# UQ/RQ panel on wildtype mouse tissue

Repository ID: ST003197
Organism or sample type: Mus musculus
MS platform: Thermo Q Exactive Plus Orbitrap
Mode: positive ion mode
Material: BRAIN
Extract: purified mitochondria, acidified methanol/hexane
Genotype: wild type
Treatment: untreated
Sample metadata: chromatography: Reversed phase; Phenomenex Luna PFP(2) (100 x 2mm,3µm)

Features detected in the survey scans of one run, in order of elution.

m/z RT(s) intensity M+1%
660.489 248 6.5e4 -
817.457 248 6.4e4 -
804.606 248 5.8e4 -
854.587 248 5.1e4 -
778.212 248 4.3e4 80
775.594 248 4.1e4 -
630.464 248 3.3e4 -
650.486 248 2.9e4 -
965.725 248 2.8e4 -
666.463 248 2.8e4 -
659.983 248 2.3e4 -
614.478 248 8.6e4 -
876.659 248 6.8e4 -
723.523 248 5.6e4 -
948.732 248 3.9e4 -
837.640 248 3.2e4 -
962.708 248 2.6e4 -
847.628 248 2.5e4 -
643.360 248 2.5e4 -
622.444 248 2.3e4 -
878.651 248 2.3e4 -
674.504 249 4.6e4 -
920.697 250 7.9e4 49
964.727 250 5.2e4 -
638.537 250 2.4e4 -
906.542 250 9.5e4 -
635.476 250 8.3e4 -
876.667 250 7.1e4 48
698.529 250 6.1e4 -
606.972 250 5.0e4 62
896.681 250 4.7e4 -
802.595 250 4.5e4 -
637.470 250 4.4e4 64
607.465 250 3.7e4 -
850.648 250 2.9e4 -
867.125 250 2.4e4 -
774.579 251 6.8e4 62
752.068 251 6.1e4 -
635.990 251 5.6e4 77
687.546 251 5.3e4 -
740.559 251 5.0e4 -
696.521 251 4.9e4 -
649.396 251 3.4e4 -
795.437 251 2.9e4 -
641.480 251 2.9e4 -
805.608 251 2.9e4 -
656.531 252 8.0e4 39
693.542 252 8.0e4 -
723.045 252 7.0e4 -
694.027 252 6.5e4 -
665.011 252 6.1e4 -
781.088 252 6.1e4 -
629.507 252 4.9e4 -
670.519 252 4.9e4 -
649.493 252 4.7e4 -
924.630 252 3.5e4 -
669.421 252 3.5e4 -
840.558 252 3.4e4 -
608.470 252 3.4e4 -
932.676 252 3.0e4 88
949.695 252 2.3e4 -
955.690 252 2.3e4 -
681.485 252 8.7e4 48
809.608 252 7.7e4 73
709.494 252 7.6e4 -
615.462 252 6.9e4 55
867.651 252 6.5e4 88
748.552 252 6.0e4 -
839.127 252 4.8e4 -
910.664 252 3.1e4 -
697.510 252 2.9e4 -
843.614 252 2.9e4 -
984.707 252 2.3e4 -
631.363 253 9.6e4 -
612.507 253 9.1e4 37
606.472 253 7.8e4 -
666.560 253 7.3e4 39
800.573 253 5.3e4 -
742.566 253 5.3e4 -
626.497 253 4.6e4 -
817.611 253 4.6e4 -
699.523 253 2.9e4 -
679.007 253 2.8e4 -
897.161 253 2.6e4 -
713.421 253 2.4e4 -
619.458 253 9.3e4 62
765.065 253 8.0e4 78
617.477 253 4.6e4 -
801.594 253 3.1e4 -
707.025 254 9.0e4 27
823.102 254 6.4e4 35
948.728 254 4.8e4 -
751.066 254 2.9e4 -
769.577 254 2.8e4 -
737.048 254 2.6e4 -
736.546 255 9.2e4 -
665.463 255 8.9e4 -
925.658 255 6.6e4 -
615.639 255 6.6e4 -
610.501 255 5.8e4 -
784.605 255 5.3e4 -
790.590 255 4.9e4 -
968.675 255 4.5e4 83
868.142 255 4.1e4 -
967.652 255 4.0e4 -
954.703 255 3.8e4 -
818.474 255 3.6e4 -
879.287 255 3.6e4 -
881.291 255 3.5e4 -
631.471 255 3.2e4 -
923.612 255 3.2e4 -
951.641 255 3.1e4 -
861.669 255 3.0e4 -
669.525 255 2.6e4 -
845.106 255 2.4e4 -
801.078 255 2.4e4 -
622.542 255 7.2e4 51
925.670 255 5.8e4 70
840.643 255 5.6e4 -
882.661 255 5.1e4 -
924.638 255 4.8e4 -
703.551 255 4.8e4 -
952.701 255 3.3e4 -
816.623 256 6.2e4 -
654.560 256 4.9e4 -
771.601 256 4.9e4 -
721.572 256 4.8e4 -
874.632 256 4.5e4 -
968.688 256 4.3e4 87
602.449 256 3.8e4 -
611.516 256 3.6e4 -
713.546 256 3.0e4 -
641.534 256 2.7e4 -
639.564 256 2.4e4 -
945.683 256 2.3e4 -
880.634 256 1.0e5 74
623.380 256 1.0e5 -
736.045 256 9.2e4 -
794.087 256 8.1e4 39
621.442 256 7.5e4 -
814.624 256 5.7e4 -
879.600 256 5.4e4 -
831.624 256 4.9e4 -
790.611 256 4.6e4 -
615.476 256 4.6e4 -
731.530 256 4.5e4 -
875.649 256 3.8e4 -
743.572 256 3.7e4 -
683.519 256 3.1e4 -
973.716 256 3.0e4 -
926.170 256 2.8e4 144
903.145 256 2.7e4 -
604.972 256 2.4e4 -
950.732 256 2.4e4 -
604.463 257 6.8e4 -
640.555 257 5.6e4 -
992.752 257 3.8e4 -
715.553 257 3.5e4 -
727.563 257 3.5e4 -
885.683 257 3.4e4 -
655.377 257 2.8e4 -
604.608 257 2.5e4 -
727.433 258 5.9e4 -
770.610 258 4.9e4 -
885.705 258 3.6e4 -
891.547 258 3.0e4 85
881.137 258 5.3e4 140
660.504 258 5.3e4 -
868.157 258 3.0e4 -
896.673 259 9.1e4 -
837.611 259 8.7e4 -
684.552 259 8.3e4 -
614.486 259 7.4e4 61
859.631 259 6.4e4 -
616.474 259 6.0e4 -
818.602 259 5.6e4 -
797.644 259 5.6e4 -
736.560 259 5.6e4 -
903.658 259 5.4e4 -
803.590 259 4.8e4 -
705.500 259 4.7e4 -
675.519 259 4.4e4 -
991.684 259 4.3e4 -
897.168 259 3.9e4 -
905.681 259 3.2e4 -
859.123 259 3.0e4 70
921.737 259 3.0e4 -
959.702 259 2.9e4 -
633.492 259 1.0e5 -
694.603 259 1.0e5 -
688.520 259 9.6e4 -
789.629 259 9.3e4 -
934.610 259 8.7e4 62
814.643 259 8.7e4 -
761.586 259 8.5e4 -
896.689 259 8.1e4 -
742.586 259 7.7e4 -
762.604 259 7.0e4 -
710.607 259 6.9e4 39
729.565 259 6.7e4 -
